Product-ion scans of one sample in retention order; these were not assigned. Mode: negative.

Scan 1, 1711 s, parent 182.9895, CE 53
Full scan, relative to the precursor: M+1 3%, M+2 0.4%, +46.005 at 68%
strong (>30%): 68.9958
medium (5-30%): 112.9871

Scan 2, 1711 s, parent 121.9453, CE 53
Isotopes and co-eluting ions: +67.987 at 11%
strong (>30%): 61.9883

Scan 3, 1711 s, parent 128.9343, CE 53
strong (>30%): 84.9438
medium (5-30%): 56.3261 57.6314 64.6805 100.3501

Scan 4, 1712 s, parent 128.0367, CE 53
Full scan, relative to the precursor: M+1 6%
strong (>30%): 128.0368
medium (5-30%): 60.6469 73.0116 86.1225 86.5093 112.3123

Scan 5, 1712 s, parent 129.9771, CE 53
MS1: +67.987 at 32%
strong (>30%): 61.9883
medium (5-30%): 91.9919

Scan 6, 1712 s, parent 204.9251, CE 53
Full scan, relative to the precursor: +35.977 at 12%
strong (>30%): 61.9884
medium (5-30%): 91.9892 98.0128 133.0962

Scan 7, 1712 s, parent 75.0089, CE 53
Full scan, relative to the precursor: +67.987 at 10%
strong (>30%): 75.0091

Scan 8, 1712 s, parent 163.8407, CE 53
strong (>30%): 61.9882 66.0098 76.0707 91.9897 145.8637 163.8416

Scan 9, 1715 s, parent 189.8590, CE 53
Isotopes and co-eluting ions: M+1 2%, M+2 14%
strong (>30%): 61.9884 143.8665 161.8770
medium (5-30%): 189.8589

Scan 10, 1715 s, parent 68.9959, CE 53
strong (>30%): 56.8023 57.4490 59.8709

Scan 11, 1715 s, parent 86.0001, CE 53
strong (>30%): 86.0002
medium (5-30%): 57.2534 62.1327 71.6799 78.3060 84.1750
weak (<5%): 56.3153

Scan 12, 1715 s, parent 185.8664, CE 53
strong (>30%): 61.9883 139.8740 157.8845
medium (5-30%): 83.0273 88.1168 91.9894 124.9923

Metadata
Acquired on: Thermo Q Exactive Orbitrap
Study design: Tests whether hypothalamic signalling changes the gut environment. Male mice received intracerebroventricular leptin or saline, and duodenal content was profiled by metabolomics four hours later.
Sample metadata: run type: pooled QC; material: Duodenum; treatment group: Quality Control; chromatography: HILIC; Merck SeQuant ZIC-HILIC (150 x 2.1 mm, 5 µm); sample source: Quality Control
Study: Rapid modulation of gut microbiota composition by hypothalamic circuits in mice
